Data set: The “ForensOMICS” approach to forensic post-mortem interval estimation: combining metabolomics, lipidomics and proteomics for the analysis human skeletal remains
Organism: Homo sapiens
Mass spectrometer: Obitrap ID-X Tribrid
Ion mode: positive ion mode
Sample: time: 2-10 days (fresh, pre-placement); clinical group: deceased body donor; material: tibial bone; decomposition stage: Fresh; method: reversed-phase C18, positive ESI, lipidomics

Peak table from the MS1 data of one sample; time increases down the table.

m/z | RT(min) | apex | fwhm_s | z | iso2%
797.4976 | 12.49 | 1.3e6 | 13 | 1 | -
866.5977 | 12.49 | 1.2e6 | 10 | - | -
1009.7431 | 12.49 | 1.1e6 | 13 | - | -
990.1758 | 12.49 | 9.3e5 | 4 | - | -
1184.8430 | 12.49 | 2.1e6 | 13 | 1 | -
687.4315 | 12.49 | 1.6e6 | 6 | - | -
947.7266 | 12.49 | 1.1e6 | 6 | - | -
967.6634 | 12.49 | 1.0e6 | 7 | 1 | -
915.8128 | 12.49 | 8.4e5 | 4 | - | -
577.3664 | 12.49 | 7.0e5 | 6 | - | -
628.4633 | 12.49 | 5.7e5 | 7 | - | -
880.6140 | 12.50 | 1.7e6 | 6 | - | -
931.8451 | 12.50 | 1.5e6 | 8 | - | -
965.7150 | 12.50 | 1.2e6 | 13 | - | -
1170.8564 | 12.50 | 8.6e5 | 12 | - | -
1012.1924 | 12.50 | 6.7e5 | 4 | - | -
1126.8299 | 12.51 | 8.0e5 | 13 | - | -
710.4487 | 12.51 | 7.2e5 | 4 | - | -
953.6462 | 12.51 | 6.5e5 | 8 | 2 | -
973.7449 | 12.51 | 6.2e5 | 6 | - | -
1033.7031 | 12.51 | 6.0e5 | 4 | - | -
846.7526 | 12.52 | 1.6e6 | 3 | - | -
872.7676 | 12.52 | 1.1e6 | 1 | 1 | -
820.7346 | 12.52 | 9.4e5 | 3 | - | -
910.1241 | 12.52 | 1.2e6 | 13 | - | -
946.6550 | 12.52 | 1.0e6 | 11 | - | -
1038.7775 | 12.52 | 9.7e5 | 4 | - | -
932.1349 | 12.52 | 9.4e5 | 10 | - | -
888.6124 | 12.52 | 9.4e5 | 13 | - | -
881.1161 | 12.52 | 6.6e5 | 3 | - | -
567.3616 | 12.52 | 6.4e5 | 12 | - | -
1011.6882 | 12.52 | 6.1e5 | 2 | - | -
895.7128 | 12.53 | 1.4e6 | 8 | 1 | -
942.8473 | 12.53 | 9.1e5 | 7 | 1 | -
956.8570 | 12.54 | 5.8e5 | 10 | - | -
612.4262 | 12.56 | 8.5e5 | 7 | - | -
519.7114 | 12.56 | 7.3e5 | 8 | - | -
810.7536 | 12.57 | 2.7e6 | 5 | 1 | 15
955.8501 | 12.57 | 1.1e6 | 11 | - | -
932.7776 | 12.61 | 8.9e5 | 5 | - | -
